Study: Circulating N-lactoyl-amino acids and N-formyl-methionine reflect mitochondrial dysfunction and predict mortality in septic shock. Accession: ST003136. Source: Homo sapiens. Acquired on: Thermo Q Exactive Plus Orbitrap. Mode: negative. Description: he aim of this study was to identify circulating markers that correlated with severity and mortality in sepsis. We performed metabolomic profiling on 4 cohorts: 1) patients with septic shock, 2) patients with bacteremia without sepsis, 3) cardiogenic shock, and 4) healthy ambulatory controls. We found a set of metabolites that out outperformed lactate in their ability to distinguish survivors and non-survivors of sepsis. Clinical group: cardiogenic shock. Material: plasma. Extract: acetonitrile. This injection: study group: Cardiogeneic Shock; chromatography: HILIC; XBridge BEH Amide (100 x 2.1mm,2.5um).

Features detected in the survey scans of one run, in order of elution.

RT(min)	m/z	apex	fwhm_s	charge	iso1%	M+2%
6.72	348.999	2.2e5	16	-	-	-
6.72	174.041	2.2e5	9	-	-	-
6.72	173.057	1.9e5	7	-	-	-
6.72	636.085	1.8e5	9	-	-	-
6.72	157.062	1.8e5	8	-	-	-
6.72	189.088	1.6e5	8	-	-	-
6.72	102.020	1.5e5	7	-	-	-
6.72	123.545	1.5e5	9	-	-	-
6.72	330.042	1.4e5	9	-	-	-
6.72	129.067	1.4e5	7	-	-	-
6.72	236.023	1.4e5	9	-	-	-
6.72	215.010	1.3e5	229	-	-	-
6.72	100.041	1.1e5	7	-	-	-
6.72	229.083	9.7e4	8	-	-	-
6.72	125.036	8.4e4	9	-	-	-
6.74	347.003	5.6e5	14	-	-	-
6.74	340.022	5.2e5	5	-	-	-
6.74	369.060	4.3e5	7	-	-	-
6.74	168.006	4.3e5	6	-	-	-
6.74	366.986	3.9e5	8	-	-	-
6.74	681.050	3.7e5	8	-	-	-
6.74	337.021	3.0e5	7	-	-	-
6.74	73.232	2.2e5	5	-	-	-
6.74	305.099	1.9e5	8	-	-	-
6.74	116.072	1.3e5	9	-	-	-
6.74	126.017	9.4e4	214	-	-	-
6.74	71.155	7.8e4	7	-	-	-
6.76	83.025	6.6e5	15	-	-	-
6.76	328.829	3.7e5	6	-	-	-
6.76	163.941	3.7e5	7	-	-	-
6.76	505.040	3.0e5	5	-	-	-
6.76	87.045	1.8e5	296	-	-	-
6.78	73.030	5.9e5	33	-	-	-
6.78	237.007	2.2e5	8	-	-	-
6.78	126.031	6.8e4	461	-	-	-
6.80	191.107	4.3e5	13	-	-	-
6.80	209.030	1.4e5	21	-	-	-
6.80	157.123	1.2e5	385	-	-	-
6.80	146.025	1.1e5	292	-	-	-
6.80	141.022	6.6e4	11	-	-	-
6.80	285.989	6.3e4	13	-	-	-
6.80	148.041	4.2e4	158	-	-	-
6.82	307.079	2.7e5	5	-	-	-
6.82	293.998	2.0e5	8	-	-	-
6.82	250.987	1.2e5	7	-	-	-
6.82	129.056	1.1e5	521	-	-	-
6.82	703.032	1.1e5	6	-	-	-
6.82	217.016	9.3e4	6	-	-	-
6.82	372.971	9.0e4	5	-	-	-
6.82	235.046	8.5e4	7	-	-	-
6.82	199.170	7.7e4	49	-	-	-
6.82	957.175	6.1e4	5	-	-	-
6.82	227.087	5.2e4	45	-	-	-
6.84	129.019	7.7e5	18	-	-	-
6.84	294.994	7.0e5	8	-	-	-
6.84	87.009	6.9e5	18	-	-	-
6.84	91.030	2.3e5	16	-	-	-
6.84	665.086	1.6e5	6	-	-	-
6.84	337.041	1.2e5	6	-	-	-
6.84	627.138	1.1e5	6	-	-	-
6.84	266.089	8.5e4	7	-	-	-
6.84	141.011	6.4e4	7	-	-	-
6.84	411.032	6.2e4	7	-	-	-
6.84	130.087	5.1e4	68	-	-	-
6.86	83.025	6.2e5	128	-	-	-
6.86	335.048	4.3e5	22	-	-	-
6.86	305.063	1.8e5	5	-	-	-
6.86	272.072	9.4e4	8	-	-	-
6.86	448.990	8.6e4	22	-	-	-
6.86	687.068	7.1e4	11	-	-	-
6.86	141.023	6.2e4	48	-	-	-
6.86	261.073	5.9e4	14	-	-	-
6.86	427.008	5.8e4	12	-	-	-
6.86	158.994	4.7e4	10	-	-	-
6.86	649.120	4.5e4	11	-	-	-
6.86	343.053	4.3e4	6	-	-	-
6.88	78.959	2.7e5	8	-	-	-
6.88	449.153	2.6e5	5	1	17	-
6.88	191.032	2.6e5	11	-	-	-
6.88	433.015	2.2e5	18	1	17	-
6.88	401.069	1.7e5	6	-	-	-
6.88	194.027	9.9e4	12	-	-	-
6.88	74.025	9.6e4	163	-	-	-
6.88	90.019	8.2e4	502	-	-	-
6.88	407.090	7.4e4	10	-	-	-
6.88	709.049	4.8e4	6	-	-	-
6.88	157.087	4.4e4	506	-	-	-
6.90	83.025	6.3e5	10	-	-	-
6.90	115.076	1.2e5	335	-	-	-
6.90	191.001	5.1e4	8	-	-	-
6.90	255.060	4.6e4	16	-	-	-
6.90	280.043	4.2e4	8	-	-	-
6.92	147.030	5.0e5	29	-	-	-
6.92	146.046	1.5e5	48	-	-	-
6.94	373.003	7.2e4	30	-	-	-
6.94	141.011	5.7e4	20	-	-	-
6.96	357.029	2.1e5	27	1	10	-
6.96	344.004	1.5e5	23	-	-	-
6.96	346.000	1.2e5	26	-	-	-
6.96	118.942	1.0e5	52	-	-	-
6.96	439.033	9.0e4	25	-	-	-
6.96	200.945	8.1e4	72	-	-	-
6.96	515.018	6.0e4	24	-	-	-
6.96	293.135	4.2e4	11	-	-	-
6.98	85.005	3.9e5	104	-	-	-
6.98	137.036	7.4e4	79	-	-	-
6.98	247.057	4.7e4	10	-	-	-
7.00	117.016	7.0e4	45	-	-	-
7.00	455.007	5.7e4	68	-	-	-
7.02	122.025	2.2e5	58	-	-	-
7.02	296.038	1.5e5	21	-	-	-
7.02	145.014	8.3e4	59	-	-	-
7.02	142.996	6.8e4	82	-	-	-
7.04	73.030	5.4e5	122	-	-	-
7.04	253.032	1.6e5	19	-	-	-
7.06	155.002	8.9e5	49	-	-	-
7.06	300.991	1.1e5	22	-	-	-
7.06	307.152	1.0e5	11	-	-	-
7.06	103.004	6.9e4	114	-	-	-
7.06	276.973	5.8e4	19	-	-	-
7.06	114.980	5.8e4	256	-	-	-
7.06	313.172	5.5e4	11	-	-	-
7.06	295.005	4.4e4	74	-	-	-
7.08	120.012	5.4e5	15	1	3	5
7.08	260.999	4.6e5	18	1	7	9
7.08	119.976	2.7e5	13	-	-	-
7.08	122.976	1.7e5	17	-	-	-
7.08	343.002	9.0e4	17	-	-	-
7.08	79.958	4.3e4	23	-	-	-
7.10	151.985	1.2e5	13	-	-	-
7.10	74.007	6.0e4	14	-	-	-
7.10	196.055	5.6e4	86	-	-	-
7.10	358.976	5.3e4	30	-	-	-
7.10	177.041	5.3e4	205	-	-	-
7.10	320.062	5.1e4	6	-	-	-
7.12	167.021	2.5e5	15	-	-	-
7.12	240.016	5.4e4	17	-	-	-
7.15	149.046	8.6e4	103	-	-	-
7.17	165.041	4.2e5	98	1	6	-
7.17	143.035	6.6e4	109	-	-	-
7.19	195.051	7.5e5	91	-	-	-
7.19	167.021	4.3e5	87	-	-	-
7.19	221.060	1.6e5	14	-	-	-
7.19	116.973	8.0e4	71	-	-	-
7.19	215.033	7.2e4	85	-	-	-
7.19	168.078	7.0e4	45	-	-	-
7.19	147.041	6.3e4	51	-	-	-
7.21	203.104	9.0e4	9	-	-	-
7.23	135.030	7.9e5	104	-	-	-
7.25	220.945	8.4e4	71	-	-	-
7.28	154.062	4.1e5	79	1	7	-
7.28	145.062	1.9e5	91	1	7	-
7.30	100.986	2.4e5	273	-	-	-
7.32	155.046	1.1e5	92	-	-	-
7.34	107.046	7.6e4	82	-	-	-
7.38	182.989	4.7e4	104	-	-	-
7.41	182.032	3.7e5	93	-	-	-
7.41	246.981	2.4e5	72	-	-	-
7.41	204.971	1.3e5	71	-	-	-
7.41	183.016	8.2e4	93	-	-	-
7.43	181.010	5.3e5	259	-	-	-
7.43	328.985	1.1e5	69	-	-	-
7.43	286.974	7.9e4	67	-	-	-
7.45	410.988	5.0e4	59	-	-	-
7.47	139.026	4.9e4	92	-	-	-
7.47	302.948	4.8e4	65	-	-	-
7.56	262.955	1.1e5	84	-	-	-
7.56	283.139	7.3e4	12	-	-	-
7.56	223.118	5.8e4	12	-	-	-
7.58	201.136	5.6e5	10	1	9	-
7.58	193.035	9.8e4	90	-	-	-
7.60	111.020	1.2e5	522	-	-	-
7.64	305.023	9.3e4	75	-	-	-
7.66	263.013	1.3e5	74	-	-	-
7.69	282.958	1.9e5	58	-	-	-
7.69	196.984	4.6e4	122	-	-	-
7.75	146.966	7.4e4	68	-	-	-
7.75	380.935	5.6e4	51	-	-	-
7.80	345.016	7.1e4	69	-	-	-
7.80	344.959	5.3e4	61	-	-	-
7.86	364.961	1.1e5	53	-	-	-
7.91	298.932	1.0e5	53	-	-	-
7.95	200.955	5.4e4	264	-	-	-
8.01	187.120	6.0e4	12	-	-	-
8.04	89.025	8.2e5	35	-	-	-
8.04	101.061	7.9e5	77	-	-	-
8.08	155.002	9.1e5	5	-	-	-
8.08	255.108	4.0e5	16	1	10	-
8.08	195.086	1.2e5	16	-	-	-
8.08	213.086	4.9e4	37	-	-	-
8.08	369.198	4.3e4	14	-	-	-
8.10	277.090	9.1e4	16	-	-	-
8.10	375.067	6.2e4	16	-	-	-
8.10	278.001	4.3e4	93	-	-	-
8.10	115.015	4.3e4	99	-	-	-
8.12	293.064	1.2e5	18	-	-	-
8.12	337.111	8.7e4	16	-	-	-
8.14	271.082	8.5e4	16	-	-	-
8.14	189.125	5.8e4	11	-	-	-
8.14	305.048	4.6e4	27	-	-	-
8.16	131.083	9.3e5	19	1	6	-
8.16	325.162	5.9e4	14	-	-	-
8.16	341.192	5.6e4	13	-	-	-
8.16	151.026	4.5e4	84	-	-	-
8.18	159.114	6.0e5	11	1	7	-
8.20	319.064	3.7e5	15	1	10	6
8.20	265.057	1.3e5	18	-	-	-
8.20	185.091	1.2e5	18	-	-	-
8.20	131.046	4.9e4	84	-	-	-
8.20	313.090	4.5e4	14	-	-	-
8.22	313.186	8.6e4	13	-	-	-
8.22	247.167	8.1e4	10	-	-	-
8.22	347.060	5.1e4	20	-	-	-
8.22	267.094	4.7e4	15	-	-	-
8.27	227.102	2.2e5	23	1	9	-
8.52	78.959	5.7e5	262	-	-	-
8.54	191.012	9.0e4	29	-	-	-
8.57	173.130	5.6e4	12	-	-	-
8.61	190.931	6.0e4	10	-	-	-
8.63	118.918	5.7e4	247	-	-	-
8.72	191.011	1.1e5	22	-	-	-
8.78	118.952	4.9e4	271	-	-	-
8.82	89.025	8.9e5	42	-	-	-
8.87	191.027	8.2e4	89	-	-	-
8.89	119.035	3.4e5	17	-	-	-
8.89	391.021	7.3e4	521	-	-	-
8.93	191.107	8.7e4	35	-	-	-
8.95	133.014	6.9e5	57	-	-	-
8.97	143.916	1.5e5	89	-	-	-
8.97	273.891	7.1e4	63	-	-	-
8.97	300.005	5.0e4	49	-	-	-
9.00	101.061	7.5e5	6	-	-	-
9.00	425.998	1.7e5	66	-	-	-
9.00	508.001	7.6e4	57	-	-	-
9.02	688.997	4.2e4	41	-	-	-
9.04	342.000	7.3e5	57	1	11	-
9.04	463.954	1.3e5	75	-	-	-
9.04	465.991	4.6e4	58	-	-	-
9.06	191.011	1.5e5	40	-	-	-
9.06	190.932	7.9e4	6	-	-	-
9.10	294.994	1.9e5	58	-	-	-
9.10	191.029	1.3e5	92	-	-	-
9.10	112.040	8.6e4	260	-	-	-
9.12	101.061	7.7e5	90	-	-	-
9.15	191.109	6.2e4	27	-	-	-
9.15	344.013	4.9e4	59	-	-	-
9.21	190.933	7.4e4	17	-	-	-
9.23	346.000	2.1e5	58	-	-	-
9.23	91.030	1.8e5	22	-	-	-
9.23	485.936	6.1e4	61	-	-	-
9.23	461.965	5.9e4	72	-	-	-
9.25	190.036	1.7e5	89	-	-	-
9.25	293.998	4.6e4	53	-	-	-
9.28	191.012	1.3e5	67	-	-	-
9.51	191.013	9.3e4	26	-	-	-
9.53	74.025	6.8e4	136	-	-	-
9.58	200.986	1.3e5	142	-	-	-
9.60	165.019	5.3e4	407	-	-	-
9.71	89.025	8.8e5	58	-	-	-
9.73	91.030	1.7e5	29	-	-	-
9.90	191.108	4.6e4	16	-	-	-
10.08	91.030	1.6e5	88	-	-	-
10.12	155.002	9.4e5	9	-	-	-
10.14	89.025	8.5e5	22	-	-	-
10.16	260.976	2.0e5	343	-	-	-
10.34	89.025	8.3e5	16	-	-	-
10.43	191.012	5.7e4	28	-	-	-
10.54	191.013	5.5e4	20	-	-	-
10.73	155.002	9.3e5	17	-	-	-
10.76	101.061	6.9e5	116	-	-	-
10.76	247.990	5.3e4	167	-	-	-
11.02	122.025	1.0e5	9	-	-	-
11.04	256.950	5.4e4	262	-	-	-
11.04	278.932	4.8e4	215	-	-	-
11.09	191.013	5.6e4	12	-	-	-
11.17	155.002	9.2e5	16	-	-	-
11.17	122.025	1.1e5	20	-	-	-
11.26	191.011	7.0e4	39	-	-	-
11.33	78.959	4.8e5	113	-	-	-
11.37	176.936	4.6e4	330	-	-	-
11.39	223.020	1.5e5	473	-	-	-
11.41	178.973	5.2e5	346	-	-	-
11.41	216.929	1.2e5	288	-	-	-
11.44	174.947	3.4e5	343	-	-	-
11.48	122.025	9.8e4	14	-	-	-
11.48	191.011	6.7e4	72	-	-	-
11.52	155.002	9.2e5	8	-	-	-
11.61	155.002	9.0e5	5	-	-	-
11.61	91.030	1.3e5	16	-	-	-
11.61	194.947	8.6e4	283	-	-	-
11.70	234.914	7.4e4	141	-	-	-
11.87	155.002	9.0e5	5	-	-	-
11.90	246.950	5.0e4	278	-	-	-
11.96	155.002	9.0e5	9	-	-	-
11.96	74.025	5.3e4	13	-	-	-
12.01	89.025	9.2e5	100	-	-	-
12.11	74.025	5.4e4	18	-	-	-
12.18	92.035	5.2e5	363	-	-	-
12.25	173.958	3.1e5	203	-	-	-
12.25	91.030	1.2e5	13	-	-	-
12.31	127.015	6.0e4	513	-	-	-
12.40	74.025	5.3e4	11	-	-	-
12.44	191.012	6.7e4	93	-	-	-
12.51	133.014	3.2e5	96	-	-	-
12.51	74.025	5.3e4	22	-	-	-
12.66	155.002	9.0e5	7	-	-	-
12.75	89.025	8.4e5	24	-	-	-
12.93	91.030	1.1e5	25	-	-	-
12.97	74.025	5.1e4	12	-	-	-
13.04	116.973	4.4e4	9	-	-	-
13.15	91.030	1.0e5	11	-	-	-
13.26	74.025	5.2e4	14	-	-	-
13.36	74.025	5.0e4	7	-	-	-
13.41	91.030	1.2e5	18	-	-	-
13.47	74.025	5.0e4	12	-	-	-
13.52	143.916	1.7e5	129	-	-	-
13.52	252.925	1.1e5	54	-	-	-
13.52	191.013	5.1e4	25	-	-	-
13.52	191.012	4.8e4	46	-	-	-
13.56	428.838	4.4e4	63	-	-	-
13.63	284.920	7.6e4	70	-	-	-
13.69	255.881	5.7e4	97	-	-	-
13.71	99.926	9.3e4	108	-	-	-
13.71	194.897	4.4e4	49	-	-	-
13.76	273.891	1.5e5	89	-	-	-
13.76	135.030	8.4e4	5	-	-	-
13.78	192.911	3.1e5	85	-	-	-
13.78	351.860	4.3e4	72	-	-	-
13.80	350.861	1.8e5	66	-	-	-
13.80	74.025	5.6e4	14	-	-	-
13.82	196.904	2.7e5	76	-	-	-
13.85	103.040	3.7e5	92	-	-	-
13.85	135.030	9.9e4	5	-	-	-
13.85	274.881	9.3e4	77	-	-	-
13.85	233.978	6.6e4	135	-	-	-
13.87	89.025	8.8e5	56	-	-	-
13.87	114.934	1.9e5	83	-	-	-
13.87	270.889	5.5e4	77	-	-	-
13.89	117.929	4.3e5	85	1	8	-
13.89	273.883	2.1e5	76	-	-	-
13.91	74.025	5.6e4	7	-	-	-
13.93	217.003	4.6e4	68	-	-	-
13.95	118.927	1.0e5	89	-	-	-
14.04	234.976	7.4e4	125	-	-	-
14.04	197.903	4.2e4	63	-	-	-
14.06	292.946	1.9e5	140	-	-	-
14.06	194.899	4.3e4	25	-	-	-
14.11	116.973	4.5e4	63	-	-	-
14.13	293.176	3.8e5	10	1	19	-
14.13	90.010	1.3e5	68	-	-	-
14.13	132.020	5.9e4	478	-	-	-
14.13	467.141	5.7e4	8	1	25	-
14.15	232.979	6.1e5	178	-	-	-
14.15	248.974	1.5e5	18	-	-	-
14.15	74.025	6.1e4	14	-	-	-
14.17	304.928	1.1e5	84	-	-	-
14.17	244.961	9.7e4	123	-	-	-
14.22	265.148	1.3e5	5	-	-	-
14.22	220.971	1.2e5	107	-	-	-
14.22	199.171	7.1e4	8	-	-	-
14.22	124.040	6.4e4	519	-	-	-
14.22	110.036	5.1e4	155	-	-	-
14.22	222.968	4.8e4	103	-	-	-
14.24	325.185	1.6e5	7	1	21	-
14.24	311.169	1.4e5	7	-	-	-
14.24	122.025	1.2e5	166	-	-	-
14.24	227.202	9.4e4	8	-	-	-
14.24	100.004	8.8e4	507	-	-	-
14.24	74.025	6.6e4	5	-	-	-
14.24	241.218	6.1e4	7	-	-	-
14.24	297.153	5.2e4	5	-	-	-
14.26	114.020	1.5e5	524	-	-	-
14.26	106.041	1.4e5	21	-	-	-
14.26	87.020	1.4e5	392	-	-	-
14.26	99.020	1.2e5	552	-	-	-
14.26	120.057	8.0e4	14	-	-	-
14.26	339.200	7.2e4	7	-	-	-
14.26	281.249	6.8e4	7	-	-	-
14.26	269.249	4.5e4	7	-	-	-
14.26	228.005	4.4e4	110	-	-	-
14.28	92.026	1.5e5	59	-	-	-
14.28	118.041	1.4e5	20	-	-	-
14.28	130.041	9.6e4	10	-	-	-
14.28	352.213	9.2e4	7	1	27	-
14.28	144.057	6.2e4	13	-	-	-
14.28	116.026	6.2e4	12	-	-	-
14.28	132.057	5.9e4	14	-	-	-
14.28	157.052	5.2e4	10	-	-	-
14.28	235.122	4.5e4	7	-	-	-
14.30	227.005	4.8e5	105	1	3	7
14.30	142.041	6.7e4	12	-	-	-
14.33	134.047	8.1e4	71	-	-	-
14.33	74.025	6.7e4	7	-	-	-
14.39	391.289	6.4e4	9	-	-	-
14.41	166.984	8.7e5	107	1	3	6
14.41	167.983	8.9e4	86	-	-	-
14.41	285.990	7.6e4	54	-	-	-
14.41	336.964	4.6e4	64	-	-	-
14.44	74.025	6.1e4	7	-	-	-
14.48	118.918	2.0e5	25	-	-	-
